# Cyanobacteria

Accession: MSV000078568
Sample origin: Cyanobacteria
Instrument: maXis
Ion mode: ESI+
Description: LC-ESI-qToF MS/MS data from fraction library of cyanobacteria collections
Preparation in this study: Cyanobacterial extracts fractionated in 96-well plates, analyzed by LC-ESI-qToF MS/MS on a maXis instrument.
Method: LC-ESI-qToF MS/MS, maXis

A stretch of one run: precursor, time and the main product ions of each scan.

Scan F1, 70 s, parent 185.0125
{"ms2": [[97.9699, 82], [99.9625, 81], [105.9817, 173], [110.0129, 73], [112.9623, 72], [114.9839, 367], [115.9821, 76], [116.9068, 170], [116.9859, 82], [123.9899, 221], [134.9197, 159], [136.9770, 78], [143.9886, 185], [144.9869, 1000], [145.9332, 84], [145.9871, 73], [146.9828, 81], [147.0045, 90], [153.9579, 76], [153.9933, 168], [154.0147, 78], [157.9850, 93], [158.9608, 78], [164.9831, 79], [165.9492, 72], [167.9548, 140], [176.9751, 79], [182.9418, 78]]}

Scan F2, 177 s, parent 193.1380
{"ms2": [[87.0834, 236], [111.0059, 224], [123.0735, 242], [129.0378, 354], [131.0276, 248], [132.0432, 410], [132.9041, 267], [133.9591, 224], [134.9535, 242], [134.9776, 1000], [137.0045, 342], [139.8817, 224], [142.0124, 261], [143.9730, 267], [147.9948, 267], [150.9504, 547], [151.0482, 354], [152.9452, 236], [156.9791, 236], [162.9735, 292], [162.9989, 311], [163.0319, 317], [163.1234, 273], [165.0349, 273], [166.9652, 230], [168.9663, 230], [181.0971, 323], [191.0902, 342]]}

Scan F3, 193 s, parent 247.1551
{"ms2": [[98.8883, 218], [121.1008, 327], [131.0792, 210], [132.9928, 205], [140.1449, 210], [143.0830, 223], [146.0038, 223], [150.9471, 192], [152.9878, 201], [155.0026, 196], [162.9769, 515], [163.1089, 231], [164.9470, 192], [166.9982, 244], [175.1532, 223], [179.0668, 380], [180.9816, 240], [181.0639, 205], [184.0399, 218], [203.1018, 860], [204.1073, 1000], [208.0830, 253], [221.1241, 253], [231.1385, 236], [232.1444, 196], [233.1337, 196], [239.0459, 192], [245.1108, 192]]}

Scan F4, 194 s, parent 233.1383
{"ms2": [[65.9890, 615], [97.9881, 551], [102.9174, 590], [124.0083, 564], [131.0860, 538], [133.1018, 538], [134.0412, 769], [145.1036, 538], [155.0249, 564], [156.0796, 577], [157.0530, 821], [163.0792, 603], [165.1310, 641], [173.0714, 769], [173.0952, 1000], [179.9251, 551], [184.0344, 551], [191.1056, 551], [191.1688, 628], [192.1026, 821], [193.0469, 590], [193.0717, 603], [195.0730, 551], [195.1203, 564], [199.0644, 538], [215.0984, 731], [219.0030, 577], [225.0927, 551]]}

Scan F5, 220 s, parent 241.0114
{"ms2": [[95.0831, 53], [107.0455, 49], [119.0838, 52], [134.9798, 70], [140.1540, 60], [147.9480, 52], [148.1101, 53], [154.0479, 60], [159.1200, 49], [161.1311, 60], [162.9728, 1000], [163.1097, 62], [163.9762, 59], [164.9687, 153], [180.9841, 252], [181.0719, 63], [181.9753, 51], [183.0317, 52], [183.8078, 49], [188.9907, 79], [193.9574, 65], [197.0231, 57], [198.0690, 60], [201.1218, 55], [203.1064, 67], [217.8032, 70], [221.1480, 60], [239.0831, 52]]}

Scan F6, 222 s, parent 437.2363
{"ms2": [[131.0905, 458], [133.0685, 530], [160.9921, 518], [168.0766, 470], [181.0450, 482], [181.0852, 518], [186.9229, 626], [187.0835, 470], [187.1243, 566], [205.0516, 639], [214.9874, 554], [215.1654, 542], [218.1262, 482], [225.0926, 506], [253.1436, 554], [282.8983, 458], [283.6887, 470], [286.1235, 614], [309.1349, 506], [314.8282, 458], [331.1543, 651], [335.1309, 614], [336.2172, 542], [379.7691, 530], [380.0173, 482], [417.2253, 542], [419.2412, 1000], [435.2242, 590]]}

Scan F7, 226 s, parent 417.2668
{"ms2": [[107.0825, 101], [115.0495, 97], [119.0839, 1000], [120.0846, 87], [133.0623, 99], [135.0813, 219], [147.0658, 117], [149.1336, 99], [151.1132, 90], [157.0827, 87], [178.0954, 198], [205.0829, 149], [224.8925, 96], [246.7204, 94], [251.0931, 90], [257.1480, 103], [260.9139, 92], [263.1201, 89], [277.0984, 81], [313.2307, 81], [319.1142, 101], [331.1521, 129], [332.1483, 92], [350.8949, 133], [371.1924, 115], [391.2187, 90], [399.2148, 112], [415.2134, 381]]}

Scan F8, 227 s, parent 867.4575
{"ms2": [[147.9962, 36], [148.8422, 28], [225.0447, 30], [259.9698, 31], [284.1344, 26], [294.0428, 27], [318.9472, 34], [352.1216, 27], [406.0196, 28], [436.4335, 27], [437.1916, 59], [438.1984, 38], [447.1436, 28], [452.2660, 26], [453.1669, 1000], [453.9135, 29], [454.1716, 224], [454.2399, 31], [455.1714, 167], [455.9888, 30], [456.1643, 44], [494.7019, 30], [521.7064, 34], [564.4493, 30], [631.9889, 28], [736.9916, 28], [787.3672, 31], [819.6492, 32]]}

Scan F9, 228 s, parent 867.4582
{"ms2": [[251.0555, 21], [289.1437, 21], [302.1813, 30], [309.7264, 24], [319.2247, 21], [325.2393, 30], [392.8697, 22], [415.2003, 23], [427.2836, 23], [428.8603, 22], [437.1874, 32], [438.1897, 43], [442.1345, 25], [452.0717, 31], [452.6853, 22], [453.1676, 1000], [453.2882, 25], [454.1714, 311], [454.2446, 24], [455.1678, 110], [485.2245, 21], [500.8416, 26], [513.2339, 26], [557.8840, 22], [630.2849, 26], [680.0174, 30], [709.1029, 33], [747.6826, 32]]}

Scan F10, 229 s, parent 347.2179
{"ms2": [[124.9540, 230], [137.1132, 215], [150.1049, 225], [174.0993, 215], [195.1066, 245], [197.0455, 215], [197.0874, 220], [201.9438, 245], [203.0679, 200], [205.1287, 235], [217.1694, 200], [217.1958, 235], [222.1145, 200], [229.1257, 200], [239.0616, 250], [269.1120, 240], [270.1107, 235], [282.9052, 240], [301.2139, 240], [306.1895, 270], [308.9742, 230], [309.1631, 220], [309.9857, 225], [310.2906, 295], [330.1667, 255], [345.1657, 1000], [345.2067, 530], [345.2352, 310]]}

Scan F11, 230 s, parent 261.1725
{"ms2": [[116.9675, 472], [119.0881, 472], [124.0015, 483], [135.0080, 461], [136.0155, 461], [147.1164, 494], [159.0741, 640], [171.9942, 607], [173.0580, 438], [177.9341, 573], [180.9432, 528], [180.9807, 449], [181.0503, 449], [182.9427, 562], [183.0692, 674], [195.0367, 539], [197.9960, 584], [198.9631, 494], [202.0397, 539], [225.0447, 449], [229.0742, 528], [230.1023, 640], [236.9518, 1000], [239.9852, 494], [250.1199, 550], [257.0683, 539], [259.1318, 629], [259.1620, 831]]}

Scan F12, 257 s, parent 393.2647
{"ms2": [[156.0395, 194], [175.1555, 170], [176.0757, 173], [186.0695, 173], [205.0836, 531], [213.0022, 190], [219.1116, 187], [223.1314, 1000], [231.1397, 194], [232.1197, 190], [233.1477, 377], [237.8783, 190], [245.1100, 340], [247.1768, 173], [249.1056, 201], [267.8825, 177], [291.1582, 633], [292.1642, 241], [305.1742, 201], [313.1842, 207], [317.1734, 707], [317.9103, 173], [318.1794, 612], [319.1783, 235], [320.1872, 207], [347.1790, 357], [375.2141, 218], [391.2126, 275]]}

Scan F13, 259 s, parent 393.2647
{"ms2": [[99.0800, 119], [119.0858, 108], [136.9592, 158], [147.0828, 103], [163.9720, 103], [181.0957, 119], [205.0848, 174], [217.1248, 110], [223.1297, 1000], [227.1808, 114], [231.1446, 108], [232.1530, 137], [233.1507, 117], [252.1313, 245], [265.1863, 108], [289.1738, 149], [291.1551, 272], [292.0297, 108], [293.1665, 190], [299.2688, 112], [305.1871, 137], [308.9736, 117], [317.1716, 226], [318.1779, 414], [331.1467, 135], [347.1833, 256], [375.2188, 176], [391.2126, 158]]}

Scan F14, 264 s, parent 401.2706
{"ms2": [[123.0814, 213], [131.0812, 172], [181.0582, 250], [224.9133, 164], [227.1778, 160], [237.1034, 209], [267.0104, 184], [277.1447, 197], [284.1645, 184], [291.1464, 156], [293.1836, 160], [297.9039, 172], [299.2241, 246], [303.1606, 168], [305.9141, 160], [317.0028, 176], [322.1567, 205], [322.8964, 160], [333.1339, 168], [334.0351, 160], [356.2216, 189], [357.1505, 156], [357.2492, 217], [369.1959, 414], [383.2197, 234], [385.2868, 164], [385.3259, 176], [399.2122, 1000]]}

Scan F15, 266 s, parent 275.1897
{"ms2": [[96.0225, 203], [100.0113, 267], [109.0641, 184], [123.0815, 272], [135.0751, 184], [137.0245, 180], [151.0863, 318], [163.0257, 203], [177.0038, 226], [182.0879, 226], [185.9286, 203], [192.9389, 184], [195.1012, 217], [195.9353, 203], [197.0006, 240], [197.0254, 244], [211.0814, 189], [216.0564, 217], [216.9406, 230], [219.0499, 198], [222.9394, 217], [229.1050, 332], [233.0241, 184], [234.9964, 212], [235.8879, 249], [253.1372, 194], [273.1136, 207], [273.1439, 1000]]}

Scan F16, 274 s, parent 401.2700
{"ms2": [[147.0827, 494], [161.1386, 609], [162.1403, 460], [167.0824, 494], [184.0748, 517], [188.1163, 563], [191.1054, 540], [224.1026, 609], [226.9472, 517], [228.1477, 563], [243.1488, 494], [243.1705, 621], [244.1862, 540], [257.1162, 460], [287.1644, 1000], [287.2453, 540], [311.2023, 563], [319.0824, 483], [319.2306, 954], [339.2045, 506], [340.2152, 586], [351.8903, 529], [359.2363, 621], [360.9164, 494], [367.1613, 506], [399.2129, 862], [399.2844, 552], [401.2760, 736]]}

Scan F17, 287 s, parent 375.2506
{"ms2": [[113.0945, 698], [139.0397, 579], [140.1493, 605], [160.9872, 605], [164.1124, 671], [171.1136, 605], [175.1505, 685], [181.0987, 605], [189.0947, 553], [191.0890, 619], [195.0991, 724], [199.1542, 658], [223.1357, 816], [227.1013, 1000], [231.1359, 711], [236.9344, 566], [247.1302, 566], [251.1344, 632], [259.9124, 553], [277.1484, 566], [285.0779, 645], [285.1888, 619], [331.1653, 632], [332.1912, 658], [355.1902, 645], [373.1931, 579], [373.2715, 619], [373.3100, 685]]}

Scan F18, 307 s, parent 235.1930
{"ms2": [[59.9635, 279], [77.9954, 302], [79.0568, 268], [95.0947, 268], [108.0855, 274], [109.0995, 671], [119.0856, 285], [121.1014, 475], [123.1141, 531], [135.1159, 548], [137.1270, 363], [149.1354, 592], [153.0968, 291], [165.0260, 307], [171.1134, 279], [174.0750, 279], [175.1424, 313], [177.1255, 380], [179.1073, 548], [179.1464, 313], [189.1637, 408], [192.0968, 285], [201.0031, 302], [211.1102, 285], [214.1042, 324], [217.1590, 403], [217.1809, 274], [233.1553, 1000]]}

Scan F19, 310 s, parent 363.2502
{"ms2": [[94.0982, 354], [115.0562, 367], [143.0903, 340], [151.1404, 293], [155.0870, 286], [173.0981, 313], [197.0485, 327], [199.1489, 299], [205.1346, 367], [211.1165, 456], [214.0815, 367], [225.0721, 333], [226.9501, 340], [227.1455, 327], [247.1274, 381], [261.0816, 272], [261.1106, 306], [273.9977, 394], [274.1295, 313], [287.2122, 367], [317.6842, 286], [337.1415, 293], [341.1612, 320], [344.2220, 299], [347.2631, 313], [360.2635, 313], [361.2336, 1000], [361.3028, 299]]}

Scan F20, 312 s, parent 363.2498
{"ms2": [[107.0480, 198], [111.9721, 195], [129.0465, 150], [134.9763, 153], [147.0786, 348], [157.0661, 150], [158.9569, 172], [167.0846, 157], [189.1748, 180], [195.1157, 311], [197.0128, 161], [200.0658, 176], [201.1311, 157], [203.1391, 176], [203.2190, 169], [227.1401, 270], [227.2271, 176], [237.0793, 169], [270.1227, 161], [273.1429, 161], [289.1721, 214], [297.1814, 270], [321.0667, 180], [329.0916, 187], [332.7726, 157], [343.2270, 330], [347.1899, 169], [361.2339, 1000]]}

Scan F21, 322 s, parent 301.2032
{"ms2": [[97.0874, 181], [111.0801, 270], [123.0788, 270], [130.9989, 191], [140.1441, 201], [151.1080, 230], [155.9151, 324], [159.1175, 265], [162.9746, 216], [166.0703, 216], [172.0802, 255], [179.1756, 196], [185.0965, 211], [187.1078, 235], [188.9194, 181], [189.9902, 265], [199.8510, 211], [208.0915, 186], [250.0133, 196], [253.0775, 255], [253.1250, 201], [255.1296, 265], [257.1517, 319], [258.1833, 186], [258.2804, 250], [274.8910, 211], [286.1880, 240], [299.1605, 1000]]}

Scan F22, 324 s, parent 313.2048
{"ms2": [[96.0259, 442], [107.9627, 512], [135.0550, 558], [138.0627, 628], [152.9408, 558], [158.9586, 523], [167.0849, 465], [181.0852, 547], [184.0884, 640], [191.1523, 430], [201.0006, 570], [206.0874, 640], [214.1280, 465], [231.9931, 454], [233.1218, 582], [236.9164, 419], [245.1204, 628], [253.9871, 675], [255.1316, 430], [270.0797, 582], [271.1271, 465], [271.9402, 477], [275.9976, 407], [302.0924, 430], [311.1588, 1000], [311.2485, 407]]}

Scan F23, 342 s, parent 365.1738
{"ms2": [[130.0758, 261], [135.0607, 330], [143.0823, 244], [155.0786, 267], [158.9630, 239], [159.1111, 261], [161.0949, 284], [174.0979, 307], [197.1311, 256], [217.1302, 290], [223.8872, 284], [227.1407, 341], [251.0953, 335], [254.1153, 256], [255.0455, 324], [271.0268, 472], [281.1962, 301], [285.1908, 273], [291.1861, 267], [325.1768, 256], [327.1977, 296], [329.2465, 352], [335.1149, 301], [335.2387, 267], [352.1015, 256], [362.7012, 307], [363.2118, 483], [363.2496, 1000]]}

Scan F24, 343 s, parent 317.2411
{"ms2": [[107.0451, 303], [109.0659, 356], [117.0704, 387], [122.0633, 553], [123.0435, 394], [135.0607, 409], [144.0860, 364], [153.0708, 326], [162.9741, 318], [175.0839, 349], [187.1208, 394], [194.0896, 394], [197.1368, 394], [202.1369, 402], [205.0850, 372], [207.0358, 341], [222.1197, 341], [228.9620, 492], [230.9262, 311], [242.2799, 417], [255.1536, 326], [256.9079, 326], [257.1503, 333], [276.1345, 515], [277.0511, 379], [287.0992, 470], [315.1914, 629], [315.2270, 1000]]}

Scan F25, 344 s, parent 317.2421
{"ms2": [[101.0023, 173], [116.9650, 192], [117.0704, 216], [123.0943, 216], [134.0729, 279], [141.0877, 168], [149.1380, 192], [158.9280, 192], [159.1162, 178], [189.1267, 216], [201.1294, 245], [214.9166, 221], [217.2007, 221], [221.1242, 202], [223.1199, 221], [228.2822, 173], [233.1509, 260], [248.9404, 236], [257.1950, 216], [271.2858, 187], [274.1214, 187], [279.1947, 178], [283.0043, 288], [283.1617, 216], [310.0965, 236], [315.1487, 192], [315.1903, 423], [315.2280, 1000]]}

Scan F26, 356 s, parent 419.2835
{"ms2": [[124.1231, 112], [129.0685, 112], [154.1240, 114], [159.0436, 112], [167.0698, 179], [178.0898, 167], [207.0954, 259], [218.0934, 126], [219.0992, 753], [220.1029, 285], [232.1539, 108], [236.1033, 149], [247.1296, 521], [248.1364, 240], [275.1249, 520], [276.1283, 171], [287.1647, 128], [291.1184, 128], [301.1319, 210], [331.1506, 1000], [332.1595, 210], [338.1638, 108], [350.9011, 116], [352.0462, 106], [385.2338, 228], [386.2376, 163], [417.2196, 275], [417.7532, 124]]}

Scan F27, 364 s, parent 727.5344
{"ms2": [[119.0878, 865], [225.0742, 1000], [286.1565, 661], [301.1404, 780], [316.1032, 627], [332.9432, 542], [335.1290, 881], [336.1263, 474], [352.2255, 644], [355.2829, 746], [399.2040, 593], [401.2141, 610], [404.9011, 865], [417.2044, 746], [417.2351, 813], [419.2471, 983], [447.2607, 610], [529.4462, 881], [579.2838, 678], [597.0262, 593], [647.3105, 627], [657.1175, 644], [667.4145, 644], [672.4408, 610], [673.3079, 728], [695.3818, 610], [712.6660, 644]]}

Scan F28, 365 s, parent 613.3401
{"ms2": [[136.0760, 38], [150.0707, 32], [188.8457, 30], [203.0990, 35], [258.0136, 35], [293.2009, 31], [301.1405, 403], [302.1441, 145], [313.1746, 28], [316.1959, 29], [317.1146, 28], [317.2101, 40], [318.7840, 31], [319.1429, 32], [325.1855, 31], [333.2022, 119], [335.1255, 1000], [336.1279, 233], [337.1260, 58], [339.2486, 50], [347.9971, 32], [371.1601, 34], [398.2118, 35], [432.8250, 35], [435.1628, 29], [447.0851, 34], [521.9476, 32], [613.3381, 29]]}

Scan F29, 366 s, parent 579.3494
{"ms2": [[200.0629, 22], [207.1548, 20], [238.9547, 26], [243.1777, 26], [245.0817, 26], [285.0721, 20], [299.1995, 40], [301.0421, 20], [301.0938, 22], [301.1415, 1000], [302.1457, 313], [303.1472, 106], [303.1824, 29], [304.1650, 20], [311.9691, 26], [342.1624, 27], [353.1169, 21], [403.9832, 24], [424.9111, 21], [496.5023, 22], [529.8220, 21], [541.6281, 24], [577.4020, 22]]}

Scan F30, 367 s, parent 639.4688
{"ms2": [[123.0403, 816], [165.9254, 933], [199.0878, 767], [262.9473, 883], [321.0954, 683], [329.1696, 650], [330.8339, 700], [331.2067, 650], [333.2005, 500], [334.2008, 600], [357.1671, 767], [359.2164, 550], [360.2307, 866], [361.2321, 683], [361.2851, 883], [363.1975, 700], [364.9819, 683], [365.1263, 800], [373.2310, 600], [398.1344, 617], [429.8684, 617], [456.7012, 916], [536.8422, 700], [553.3058, 683], [564.2304, 850], [598.1348, 1000], [607.1221, 650]]}
